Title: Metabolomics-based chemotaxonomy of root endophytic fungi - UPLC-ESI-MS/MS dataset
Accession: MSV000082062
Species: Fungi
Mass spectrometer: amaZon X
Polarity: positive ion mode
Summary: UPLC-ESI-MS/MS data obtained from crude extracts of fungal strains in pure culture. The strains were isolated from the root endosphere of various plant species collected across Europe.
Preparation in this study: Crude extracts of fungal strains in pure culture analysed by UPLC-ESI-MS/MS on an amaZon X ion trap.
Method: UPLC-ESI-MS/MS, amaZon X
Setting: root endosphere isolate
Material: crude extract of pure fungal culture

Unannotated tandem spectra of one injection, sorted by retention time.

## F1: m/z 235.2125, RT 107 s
peaks = {105.1192: 9, 113.1315: 5, 116.9903: 8, 117.1418: 4, 119.0322: 12, 131.0837: 12, 133.0260: 13, 135.0049: 12, 139.0313: 21, 141.0591: 8, 142.1302: 5, 144.0844: 19, 147.0810: 41, 149.0971: 5, 151.0516: 18, 157.1530: 25, 159.0851: 100, 160.0048: 4, 161.0798: 16, 162.1211: 5, 165.0787: 24, 167.0620: 6, 173.0195: 10, 175.0704: 60, 176.1185: 31, 179.0779: 21, 185.0976: 38, 188.0427: 5, 189.0844: 84, 191.0600: 74, 193.1225: 24, 202.0255: 9, 203.0598: 55, 205.0627: 25, 207.1004: 32, 217.0307: 28}

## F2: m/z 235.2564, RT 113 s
peaks = {105.1158: 11, 109.0845: 7, 117.0962: 9, 123.0531: 6, 129.1068: 6, 131.0488: 21, 133.0836: 8, 135.1078: 9, 139.0098: 23, 141.0664: 7, 144.0236: 10, 147.0868: 31, 149.0986: 8, 151.0500: 19, 157.0780: 36, 159.0934: 100, 161.0574: 10, 165.1046: 13, 167.0173: 12, 173.1398: 7, 175.0564: 61, 176.0402: 36, 177.0978: 5, 179.1369: 7, 185.0207: 46, 186.9887: 9, 189.0980: 94, 191.0932: 90, 193.0328: 8, 202.0503: 10, 203.0629: 55, 205.1435: 10, 207.0930: 25, 215.0500: 7, 216.0051: 6, 217.0652: 17}

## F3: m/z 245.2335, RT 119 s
peaks = {120.0607: 100, 129.1156: 7, 130.0530: 14, 130.8968: 15, 131.1026: 4, 135.0215: 4, 147.1156: 9, 155.0845: 12, 162.1783: 7, 163.2119: 5, 165.1466: 11, 170.0219: 8, 172.1151: 9, 186.1684: 43, 187.2251: 16, 188.0527: 5, 189.0539: 12, 198.9905: 18, 201.1261: 6, 203.0413: 8, 214.9911: 4, 215.1799: 4, 216.0277: 12, 217.0547: 88, 219.8654: 5, 224.1471: 12, 225.8772: 19, 226.9620: 8, 228.9614: 48, 229.9909: 6, 232.0526: 4, 232.9910: 5}

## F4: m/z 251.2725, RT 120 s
peaks = {107.1119: 13, 109.0958: 14, 110.9893: 5, 128.0844: 5, 133.0528: 8, 138.9115: 22, 140.9837: 58, 145.0844: 7, 146.0218: 13, 146.9623: 9, 149.1154: 8, 150.0026: 8, 153.9594: 7, 163.1115: 11, 168.1494: 5, 173.0531: 8, 175.0658: 20, 175.9329: 8, 177.0618: 41, 181.0029: 12, 191.0602: 17, 192.0669: 9, 194.9559: 9, 199.8968: 11, 201.0317: 10, 204.9158: 29, 205.0685: 15, 209.0886: 38, 219.0204: 100, 221.2746: 6, 222.0026: 9, 222.9595: 7, 224.1263: 6, 231.9298: 16, 232.1310: 7, 233.0754: 94}

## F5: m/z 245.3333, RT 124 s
peaks = {120.0427: 100, 135.1781: 6, 144.1008: 3, 145.1126: 18, 147.0243: 7, 147.1860: 5, 154.0529: 4, 159.1156: 2, 160.0203: 2, 172.0575: 5, 172.2158: 2, 175.1161: 9, 181.0222: 2, 183.0292: 19, 186.1017: 52, 188.9590: 12, 199.0529: 2, 201.0796: 24, 208.9908: 8, 215.0567: 13, 216.0768: 5, 217.0618: 46, 221.8118: 4, 223.8731: 9, 225.1457: 2, 226.1157: 6, 226.9199: 14, 227.1190: 14, 228.0530: 4, 229.8054: 2}

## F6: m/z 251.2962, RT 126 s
peaks = {111.1410: 14, 133.0535: 17, 139.0404: 38, 141.0392: 100, 145.0532: 9, 147.1268: 22, 151.0218: 11, 154.0531: 10, 157.0501: 22, 162.9895: 20, 165.0137: 10, 175.0915: 47, 176.0278: 17, 177.0895: 47, 179.0094: 9, 181.0159: 27, 189.1335: 21, 191.0289: 32, 192.1152: 9, 205.0346: 74, 207.0278: 26, 209.0988: 91, 219.0374: 98, 221.0830: 10, 222.1418: 10, 223.0880: 16, 226.7901: 13, 229.0878: 9, 231.0069: 12, 232.0084: 57, 233.0031: 58, 233.2577: 20, 235.0543: 9, 235.9718: 50, 236.8345: 15, 241.2405: 15}

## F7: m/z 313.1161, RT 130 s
peaks = {109.0818: 79, 110.0842: 38, 111.0963: 32, 121.0417: 45, 131.1514: 66, 145.1780: 50, 149.1388: 38, 151.1068: 33, 169.0218: 53, 171.2092: 60, 172.1266: 34, 187.0844: 31, 207.1133: 33, 220.2093: 38, 220.8657: 31, 237.1674: 46, 257.2455: 50, 257.9897: 37, 259.0582: 100, 266.8716: 32, 267.9542: 34, 273.0853: 52, 285.0334: 36, 291.8067: 69, 293.0486: 40, 293.3015: 59, 294.9400: 46, 297.0835: 71, 297.9291: 33, 298.1506: 56, 310.8374: 48}

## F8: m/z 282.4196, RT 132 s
peaks = {111.0328: 6, 121.1373: 9, 123.1350: 14, 128.0706: 9, 133.0552: 16, 135.1459: 22, 137.1156: 20, 138.9558: 11, 139.1251: 5, 149.1598: 16, 151.0799: 13, 156.1134: 6, 163.1755: 7, 170.1488: 5, 177.1271: 18, 180.1163: 5, 181.0659: 6, 184.1692: 9, 191.1790: 8, 198.1912: 10, 204.9594: 7, 205.2323: 5, 206.9192: 6, 220.9948: 7, 240.1231: 5, 245.1383: 8, 247.1762: 100, 248.2337: 25, 251.0790: 13, 252.8626: 6, 263.0347: 15, 263.3051: 5, 264.0760: 8, 265.2072: 96, 265.7507: 11, 266.1757: 9}

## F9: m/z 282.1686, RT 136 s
peaks = {107.1159: 11, 111.0780: 12, 114.1194: 10, 118.9907: 10, 121.0463: 13, 129.1481: 7, 133.0298: 13, 134.0284: 7, 135.1074: 26, 139.0774: 11, 139.9595: 7, 153.0642: 9, 154.0549: 21, 163.1242: 8, 165.0384: 16, 170.1188: 10, 177.1452: 10, 180.0769: 81, 181.1223: 9, 182.0613: 16, 191.2350: 14, 198.1469: 9, 204.0331: 10, 205.2327: 9, 212.2321: 8, 219.1393: 7, 245.1419: 14, 246.2246: 9, 246.9315: 8, 247.1749: 100, 248.1629: 29, 251.0742: 6, 263.1414: 41, 263.3212: 11, 265.1455: 84, 266.1560: 15}

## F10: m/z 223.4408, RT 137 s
peaks = {119.0428: 10, 123.0842: 6, 133.1463: 3, 137.0531: 17, 138.8969: 13, 161.0218: 3, 163.0847: 5, 165.0164: 8, 166.1153: 7, 173.0942: 3, 177.0794: 22, 178.0993: 8, 179.0331: 33, 179.2125: 10, 181.0467: 100, 182.1311: 6, 183.0461: 15, 187.1156: 6, 190.9474: 14, 200.8344: 11, 202.9598: 4, 204.0520: 2, 205.1024: 70, 205.9904: 4, 207.0525: 6, 217.0227: 7, 221.8962: 5}

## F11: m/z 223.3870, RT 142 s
peaks = {119.0174: 18, 139.0532: 6, 145.0559: 24, 147.0095: 29, 148.1422: 10, 149.0531: 23, 151.1193: 13, 161.1153: 2, 162.1207: 5, 165.1417: 10, 173.0513: 5, 175.1656: 12, 176.8967: 21, 177.1551: 12, 178.0949: 14, 178.9037: 23, 179.1258: 20, 181.0624: 100, 181.9594: 10, 183.0165: 13, 184.0524: 8, 190.9790: 14, 195.1141: 4, 203.0529: 7, 203.9597: 7, 204.9695: 58, 205.2330: 7, 206.8988: 6}

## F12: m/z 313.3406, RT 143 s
peaks = {109.0263: 31, 121.1466: 33, 123.1401: 23, 125.0016: 25, 132.9081: 21, 133.1693: 78, 144.9919: 17, 146.9904: 24, 152.1779: 39, 163.1602: 68, 169.0696: 38, 194.9519: 30, 224.9593: 43, 237.1362: 16, 251.0370: 32, 254.1114: 26, 255.1091: 26, 257.1490: 46, 267.0533: 17, 269.1634: 39, 270.9790: 19, 275.2405: 25, 277.1156: 100, 280.1157: 19, 291.0217: 19, 294.1195: 74, 295.2404: 21, 295.8401: 20, 296.8030: 33, 297.1312: 51, 297.9941: 34, 298.8421: 34, 300.1468: 18, 310.1597: 20}

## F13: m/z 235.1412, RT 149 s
peaks = {105.1293: 9, 117.0850: 11, 119.1102: 12, 131.0565: 41, 139.0641: 26, 140.9805: 7, 142.1115: 5, 144.0226: 8, 146.1365: 6, 147.1089: 47, 149.0677: 5, 151.0678: 11, 157.0161: 24, 159.0929: 88, 160.0610: 9, 161.0751: 23, 161.9724: 6, 163.1146: 6, 165.1111: 16, 167.1151: 11, 173.0065: 12, 173.9881: 7, 175.0939: 54, 176.0848: 43, 177.1366: 5, 185.0142: 51, 189.0672: 84, 191.1074: 100, 193.0379: 32, 201.0213: 10, 201.9904: 5, 203.0405: 62, 205.0178: 11, 207.0823: 29, 207.2433: 10, 216.9996: 34}

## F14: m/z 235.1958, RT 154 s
peaks = {109.0217: 3, 117.1203: 13, 119.0719: 11, 123.1237: 4, 131.0916: 10, 133.0662: 20, 139.0689: 11, 142.0974: 6, 144.0830: 10, 147.1023: 20, 149.1017: 9, 151.0113: 12, 157.0544: 35, 159.0589: 100, 161.1018: 22, 164.0215: 4, 165.1133: 11, 167.0749: 5, 173.0259: 7, 174.1068: 12, 175.0723: 56, 176.0512: 41, 179.1145: 24, 185.0923: 55, 189.1072: 86, 189.9168: 3, 191.1346: 67, 193.0453: 24, 201.2185: 4, 202.0250: 6, 203.0402: 60, 205.0732: 19, 205.9559: 4, 207.0984: 24, 217.0784: 17, 218.9593: 6}

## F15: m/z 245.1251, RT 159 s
peaks = {120.1070: 88, 125.1385: 8, 131.0844: 6, 133.0484: 19, 144.0843: 11, 153.1140: 3, 159.0524: 4, 161.0524: 5, 172.0378: 9, 173.0830: 2, 182.9576: 2, 183.1493: 7, 184.1768: 3, 185.1228: 5, 186.1837: 100, 187.1810: 10, 199.0271: 25, 201.0830: 2, 215.0457: 5, 217.1068: 92, 227.1729: 18, 227.9904: 6, 228.1882: 3, 228.8655: 18, 239.9592: 4, 241.8028: 10}

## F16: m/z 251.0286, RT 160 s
peaks = {111.1122: 9, 139.0125: 13, 141.0401: 34, 142.1079: 9, 147.0515: 5, 149.0422: 17, 155.0200: 5, 157.0122: 5, 161.1805: 6, 167.0594: 8, 167.8656: 6, 169.0320: 9, 175.1679: 27, 176.0253: 8, 177.0236: 21, 178.1400: 8, 182.9282: 5, 188.9699: 18, 190.9913: 16, 194.1158: 6, 195.0509: 6, 205.0573: 34, 207.1160: 14, 207.9745: 5, 209.0432: 68, 209.2158: 6, 215.1152: 5, 217.0870: 5, 219.0879: 100, 219.9358: 8, 221.1003: 10, 222.8966: 8, 231.0909: 8, 231.9734: 24, 233.0630: 77, 236.1142: 13}

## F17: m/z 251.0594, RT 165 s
peaks = {119.0840: 11, 120.1156: 13, 123.0779: 7, 138.9772: 17, 140.0509: 14, 141.0477: 60, 145.0402: 13, 146.9922: 10, 151.0104: 18, 152.0530: 12, 157.0529: 10, 163.0968: 23, 165.0508: 10, 168.9795: 13, 173.1229: 21, 175.0981: 14, 177.0549: 7, 181.0133: 27, 182.9905: 15, 189.1158: 33, 190.1152: 10, 191.1064: 24, 193.9129: 9, 195.0842: 11, 202.8343: 11, 205.0443: 50, 207.0621: 22, 209.0570: 92, 217.1001: 12, 218.9771: 95, 219.1038: 12, 221.1530: 10, 227.2405: 11, 232.0349: 30, 233.0976: 100, 236.7808: 9}

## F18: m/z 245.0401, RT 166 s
peaks = {110.1156: 19, 120.1150: 85, 130.8941: 16, 147.1781: 11, 152.0531: 7, 158.1142: 7, 160.1505: 34, 167.0843: 8, 172.9273: 8, 173.1201: 11, 182.8657: 4, 186.1440: 49, 193.0837: 7, 197.1468: 18, 199.1084: 17, 199.9683: 38, 200.9517: 22, 201.9398: 4, 209.0532: 11, 211.1156: 12, 214.7783: 10, 215.0106: 71, 217.0737: 100, 225.1491: 13, 226.0491: 23, 227.0703: 23, 228.0524: 19, 242.9030: 6}

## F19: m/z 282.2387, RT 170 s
peaks = {106.0844: 4, 110.0961: 4, 114.0637: 7, 121.0846: 12, 123.0548: 5, 135.0829: 9, 137.1730: 13, 139.0768: 4, 147.0735: 5, 149.0583: 13, 151.1914: 15, 154.0426: 7, 158.0463: 4, 163.0913: 14, 165.1676: 5, 169.0548: 5, 171.9944: 4, 177.0919: 4, 180.0270: 43, 181.0460: 11, 184.9284: 5, 191.0893: 8, 195.0695: 7, 198.2007: 4, 207.1026: 6, 222.9960: 4, 236.9123: 3, 239.0185: 4, 245.1686: 8, 247.2309: 100, 248.1857: 8, 262.0420: 5, 263.1161: 10, 265.1758: 85, 266.2022: 9, 280.1782: 3}

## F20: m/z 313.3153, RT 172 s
peaks = {109.0349: 27, 117.0387: 45, 132.9973: 15, 145.0056: 71, 151.0302: 19, 171.0506: 16, 177.0028: 100, 183.1496: 21, 184.8982: 47, 188.0088: 55, 191.0843: 14, 207.0220: 28, 208.1820: 16, 219.2453: 42, 231.0530: 24, 232.2093: 51, 234.1059: 22, 237.1308: 34, 251.0841: 57, 251.9784: 31, 253.0783: 37, 257.0079: 45, 265.9849: 20, 276.0811: 16, 276.9144: 27, 278.7720: 51, 291.9432: 30, 293.9736: 20, 295.1138: 17, 295.9164: 23, 296.1812: 24, 296.8034: 16, 297.1707: 50, 302.7097: 37, 306.0234: 53, 311.7719: 27}

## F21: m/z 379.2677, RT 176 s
peaks = {140.9502: 35, 154.9903: 49, 156.9567: 69, 159.0926: 51, 171.0476: 100, 182.1156: 35, 191.0560: 30, 195.0817: 30, 197.1584: 36, 223.0072: 73, 223.9617: 61, 231.0843: 28, 232.1782: 37, 235.8356: 48, 238.1108: 35, 251.1466: 40, 253.1575: 79, 261.9286: 46, 268.0828: 59, 286.7407: 48, 293.1554: 53, 295.1877: 53, 309.1410: 29, 318.8647: 33, 334.8700: 38, 337.0096: 50, 351.0567: 55, 355.1460: 54, 355.8350: 46, 359.8103: 37, 360.0289: 29, 360.3354: 47, 360.9700: 71, 362.0502: 49, 364.2509: 46, 365.2092: 30}

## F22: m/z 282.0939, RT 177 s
peaks = {109.1099: 21, 111.0961: 9, 121.1445: 9, 131.1154: 7, 133.1213: 9, 135.0573: 11, 137.0794: 10, 139.0756: 7, 142.0409: 10, 145.0217: 8, 147.8966: 8, 154.0800: 13, 157.1375: 7, 163.1403: 21, 169.0480: 12, 170.2009: 18, 171.0641: 9, 174.9907: 8, 177.1001: 18, 179.9999: 56, 181.0172: 18, 187.8975: 7, 191.1564: 8, 193.0844: 9, 207.1171: 8, 221.1123: 9, 233.1156: 7, 244.8349: 11, 245.1586: 16, 247.1753: 100, 248.1091: 22, 251.0307: 10, 263.1822: 14, 264.7737: 18, 265.1756: 94, 266.0990: 8}

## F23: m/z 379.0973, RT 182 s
peaks = {119.1469: 26, 133.0813: 38, 145.0840: 30, 157.0606: 33, 161.0840: 29, 172.0117: 32, 182.9282: 31, 221.8970: 24, 227.1782: 48, 228.2221: 26, 244.9940: 32, 245.8030: 27, 246.9281: 25, 251.2065: 27, 252.1464: 79, 267.9671: 51, 272.7410: 29, 274.0844: 35, 283.2010: 94, 293.1832: 24, 295.2095: 45, 298.9597: 28, 307.1045: 43, 307.9907: 29, 318.1789: 29, 329.9240: 31, 334.1636: 100, 337.4027: 25, 337.7721: 27, 355.1470: 24, 359.9769: 74, 360.9686: 66, 361.8988: 62, 362.2755: 26, 365.7110: 26, 367.1158: 43}

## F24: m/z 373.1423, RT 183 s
peaks = {179.1294: 8, 200.1145: 5, 225.1993: 11, 228.0667: 14, 247.0422: 8, 253.0790: 11, 254.0471: 7, 259.0621: 4, 265.1228: 24, 266.1558: 8, 274.9974: 5, 275.9907: 5, 281.1068: 4, 289.0773: 9, 289.9816: 11, 290.1522: 6, 309.0867: 5, 310.9941: 10, 313.0685: 5, 317.0824: 18, 317.9506: 7, 327.0991: 68, 328.0898: 14, 338.9604: 4, 345.1620: 41, 347.1788: 6, 349.8240: 5, 350.7122: 5, 352.0146: 9, 353.0392: 10, 353.2205: 6, 354.0521: 12, 355.1274: 63, 355.9448: 11, 356.1915: 9, 357.1640: 100}

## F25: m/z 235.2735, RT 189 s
peaks = {113.1362: 4, 117.0887: 10, 119.0994: 11, 131.0565: 39, 133.0765: 15, 139.0069: 19, 142.0448: 9, 144.0733: 18, 145.0824: 5, 146.0270: 5, 147.0687: 43, 149.0951: 6, 151.0408: 18, 157.0529: 44, 158.0049: 10, 159.0970: 94, 161.0982: 17, 165.0295: 5, 174.0789: 10, 175.0436: 75, 176.0849: 32, 177.1481: 5, 179.0237: 7, 179.2279: 6, 185.0681: 41, 189.0761: 100, 191.1269: 92, 192.1781: 4, 193.0372: 32, 200.9870: 5, 202.0895: 9, 203.0878: 50, 204.9923: 7, 207.0875: 30, 216.0147: 4, 217.0686: 19}

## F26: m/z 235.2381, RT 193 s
peaks = {105.1095: 7, 116.9729: 5, 119.0999: 11, 123.1168: 6, 131.0286: 21, 133.0412: 17, 135.1308: 6, 139.0657: 13, 141.0549: 7, 143.0767: 6, 144.0601: 6, 147.0859: 48, 149.0209: 9, 151.0641: 14, 157.0659: 33, 159.1177: 100, 161.1377: 12, 165.0693: 13, 173.9548: 5, 175.0249: 66, 176.1041: 45, 177.0056: 5, 179.1049: 8, 185.0936: 50, 189.0805: 96, 190.0552: 7, 191.1174: 86, 192.0630: 13, 193.0687: 17, 202.0437: 9, 203.0272: 52, 204.9434: 10, 207.1179: 25, 216.0882: 9, 217.1039: 15, 220.0376: 6}

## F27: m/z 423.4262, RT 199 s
peaks = {157.1515: 17, 176.7831: 14, 184.8913: 41, 215.0536: 17, 219.0638: 16, 242.9590: 20, 253.0845: 18, 271.0532: 23, 273.0217: 14, 279.2100: 17, 310.0379: 40, 311.9907: 22, 317.1469: 15, 317.9137: 19, 331.8031: 18, 358.1469: 23, 359.0196: 44, 361.9430: 35, 362.1478: 39, 363.9299: 18, 365.0368: 35, 368.4309: 31, 371.4593: 25, 376.9420: 20, 378.1830: 18, 379.0273: 27, 379.1675: 14, 379.9706: 21, 381.0410: 15, 386.1412: 25, 389.0844: 14, 390.0872: 15, 404.0352: 15, 405.1914: 100, 407.1927: 17, 413.1467: 28}

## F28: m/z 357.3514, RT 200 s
peaks = {101.0270: 8, 110.9906: 7, 128.0532: 7, 133.0434: 100, 134.1193: 8, 145.0493: 75, 146.1329: 11, 151.0336: 11, 163.1475: 19, 171.0270: 11, 177.1121: 8, 179.0527: 9, 189.0023: 47, 190.0124: 9, 195.0620: 31, 207.0025: 58, 215.1092: 9, 246.0337: 7, 247.1781: 12, 251.0682: 69, 266.1294: 6, 269.1268: 14, 276.9917: 7, 296.1765: 9, 312.0236: 6, 313.1384: 51, 314.1310: 14, 315.9908: 6, 321.0530: 6, 333.7718: 7, 334.7718: 7, 338.9369: 9, 339.1436: 22, 340.2150: 29, 340.9845: 15, 342.8653: 8}

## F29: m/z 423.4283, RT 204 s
peaks = {147.0843: 23, 149.0840: 11, 211.8345: 12, 233.0846: 11, 237.9285: 13, 241.0740: 21, 245.0495: 27, 258.2143: 11, 273.1227: 10, 297.2094: 9, 302.0843: 17, 312.0214: 10, 314.1501: 11, 323.3184: 13, 344.1158: 11, 348.0844: 11, 355.1155: 9, 357.0221: 12, 360.8756: 18, 361.8573: 18, 362.1009: 23, 363.8670: 14, 365.1049: 22, 369.1782: 13, 377.1424: 21, 378.2754: 10, 379.1368: 100, 380.1411: 9, 387.1521: 9, 397.7230: 9, 403.6862: 14, 404.0605: 10, 405.1624: 52, 407.1189: 26, 409.1736: 9, 414.6668: 11}

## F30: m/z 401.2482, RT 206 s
peaks = {133.0985: 100, 145.0832: 40, 147.0555: 8, 151.0433: 7, 153.0564: 6, 164.0743: 6, 171.0655: 8, 177.0114: 35, 188.7704: 14, 189.0357: 43, 191.1469: 5, 195.0908: 21, 207.0889: 23, 208.0150: 8, 215.1168: 24, 221.0010: 11, 224.9213: 7, 239.1196: 35, 240.0628: 8, 251.0422: 22, 269.1030: 7, 275.9915: 6, 283.1796: 7, 295.1907: 22, 310.1038: 6, 313.1250: 67, 314.0095: 6, 339.1218: 25, 357.1493: 44, 357.9471: 7, 369.1536: 6, 371.0530: 7, 382.9995: 14, 383.2144: 16, 384.0010: 10, 385.0518: 9}

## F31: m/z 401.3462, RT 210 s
peaks = {118.9335: 4, 127.0127: 5, 133.0762: 100, 145.0615: 53, 147.0941: 9, 151.1262: 11, 163.0873: 7, 171.0797: 14, 176.9853: 34, 188.8309: 5, 189.0757: 24, 195.0818: 34, 196.0965: 4, 207.0275: 27, 215.0503: 22, 216.1345: 5, 239.0942: 16, 251.1240: 32, 252.0538: 10, 283.0162: 5, 295.0850: 26, 310.1107: 4, 313.1172: 62, 314.1848: 15, 339.1309: 13, 340.0847: 5, 354.0054: 5, 357.1244: 50, 358.1887: 5, 363.3944: 4, 365.0595: 5, 382.7058: 4, 383.0861: 15, 384.1364: 6, 385.2465: 4, 389.6533: 5}

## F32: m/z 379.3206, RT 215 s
peaks = {133.0396: 24, 138.0844: 28, 171.0605: 24, 173.9911: 35, 194.1786: 36, 199.8343: 31, 224.9914: 18, 248.0844: 38, 251.0858: 55, 252.1799: 27, 253.1411: 24, 268.1797: 20, 289.0624: 18, 295.1822: 22, 304.9897: 30, 305.9073: 21, 307.0313: 19, 308.2975: 23, 309.1874: 61, 314.9013: 39, 317.1164: 49, 323.0800: 42, 334.1028: 19, 334.9114: 18, 335.3378: 19, 336.1004: 30, 336.8657: 24, 345.1784: 23, 349.2219: 32, 351.2906: 18, 359.2403: 20, 360.1494: 32, 361.1474: 86, 362.1320: 100, 363.3672: 21, 370.0833: 28}

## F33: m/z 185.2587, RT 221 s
peaks = {100.0240: 39, 111.0478: 11, 125.0670: 80, 139.1467: 24, 141.8583: 100, 142.0235: 62, 154.9270: 28, 157.0531: 45, 159.9108: 53, 160.9883: 75, 167.0117: 6, 172.1384: 3}

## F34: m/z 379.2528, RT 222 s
peaks = {146.9906: 22, 157.0716: 38, 159.1042: 54, 161.1156: 14, 198.9905: 19, 213.0222: 73, 228.0533: 15, 234.0217: 16, 235.2718: 21, 252.0836: 17, 253.2195: 27, 265.1780: 27, 266.9593: 20, 273.2713: 18, 295.2825: 41, 319.1279: 19, 321.9597: 17, 324.1335: 57, 331.0218: 22, 333.8778: 22, 336.0493: 30, 343.9334: 34, 355.2406: 22, 355.4348: 17, 356.8344: 18, 359.1935: 24, 359.8144: 16, 360.1073: 65, 360.3787: 26, 360.9069: 100, 361.2498: 21, 362.1867: 54, 377.7145: 29}

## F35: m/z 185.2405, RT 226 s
peaks = {109.0712: 18, 121.0216: 43, 137.0522: 22, 140.9350: 82, 141.0877: 34, 141.9012: 96, 142.0995: 22, 142.8537: 6, 160.9150: 100, 161.9281: 49, 165.1781: 94}

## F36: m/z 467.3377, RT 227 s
peaks = {164.8654: 11, 166.9904: 7, 224.8662: 11, 258.9905: 11, 263.0115: 6, 292.1338: 7, 296.2411: 7, 300.9596: 6, 327.0536: 10, 335.0753: 18, 361.1762: 14, 379.0425: 14, 380.7181: 8, 381.1350: 9, 403.0522: 10, 405.1717: 21, 407.0052: 7, 420.7365: 7, 421.0477: 16, 422.6791: 7, 423.1939: 100, 424.1249: 14, 432.2073: 10, 435.3345: 21, 440.9661: 15, 442.0229: 9, 445.1451: 11, 446.1763: 12, 447.1528: 96, 448.2212: 76, 449.0885: 20, 450.0611: 8, 455.3970: 6, 455.6678: 7, 457.9001: 19, 464.2092: 7}

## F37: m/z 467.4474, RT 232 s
peaks = {171.0008: 8, 171.1510: 6, 199.0725: 19, 210.1156: 19, 211.1157: 17, 257.0914: 20, 261.0209: 3, 263.0530: 11, 291.1468: 6, 299.8654: 11, 307.0221: 17, 315.8657: 24, 317.0594: 18, 332.1471: 3, 351.0539: 8, 353.2437: 7, 369.7094: 8, 379.0120: 50, 404.0219: 8, 405.0494: 29, 405.3262: 8, 417.9597: 6, 421.0856: 9, 422.1781: 9, 423.1306: 100, 423.2962: 27, 423.5171: 9, 424.0000: 8, 424.1855: 14, 427.3342: 11, 448.8028: 11, 449.2352: 14, 451.0533: 9, 461.4283: 10, 464.8657: 17, 465.9280: 15}

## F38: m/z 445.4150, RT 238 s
peaks = {127.0796: 5, 128.0891: 6, 133.0918: 100, 134.0846: 7, 145.0457: 47, 163.0845: 13, 171.1180: 9, 177.1015: 44, 189.0756: 43, 195.0531: 38, 206.8470: 6, 207.1059: 8, 207.9698: 7, 215.0693: 27, 220.9203: 6, 221.1549: 17, 232.9820: 9, 239.1026: 43, 240.1500: 6, 251.0678: 58, 259.0419: 9, 269.0804: 8, 283.1330: 10, 284.0600: 8, 295.1129: 28, 296.0362: 10, 313.0327: 5, 339.0979: 23, 340.0733: 10, 357.1993: 57, 358.2303: 6, 383.2373: 27, 401.1865: 71, 402.0701: 22, 427.1832: 27, 428.1657: 12}

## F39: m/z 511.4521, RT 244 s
peaks = {170.9279: 4, 173.0529: 5, 184.8720: 8, 197.0846: 3, 219.0847: 8, 229.0116: 5, 253.1155: 7, 273.0730: 10, 288.8032: 7, 307.1152: 3, 317.0184: 7, 335.1311: 4, 344.1157: 3, 346.0331: 15, 361.1661: 9, 361.9278: 4, 362.2135: 6, 379.0895: 13, 383.0535: 3, 394.1779: 3, 405.1829: 5, 419.0224: 4, 423.2334: 26, 424.2112: 4, 449.1507: 12, 449.3341: 4, 449.5010: 3, 465.2735: 4, 467.2344: 100, 468.1614: 30, 469.1245: 7, 476.2404: 5, 491.6614: 8, 492.1322: 35, 492.3052: 16, 493.1791: 13}

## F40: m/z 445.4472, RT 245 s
peaks = {133.0645: 100, 134.1049: 8, 145.0608: 29, 163.0230: 5, 171.0446: 9, 177.0605: 47, 178.2114: 6, 184.9909: 8, 189.0665: 40, 193.0535: 8, 195.0807: 24, 207.0306: 14, 215.0619: 30, 216.1140: 10, 221.0633: 27, 230.9875: 6, 232.8978: 6, 239.1375: 33, 251.1020: 42, 252.0759: 5, 265.0367: 12, 265.3096: 7, 283.1288: 16, 295.1024: 59, 295.9676: 6, 311.9954: 5, 313.1110: 9, 339.1809: 43, 357.1794: 58, 383.0896: 11, 384.0143: 9, 394.4750: 12, 401.1709: 82, 402.1235: 9, 427.1803: 24, 429.1480: 7}
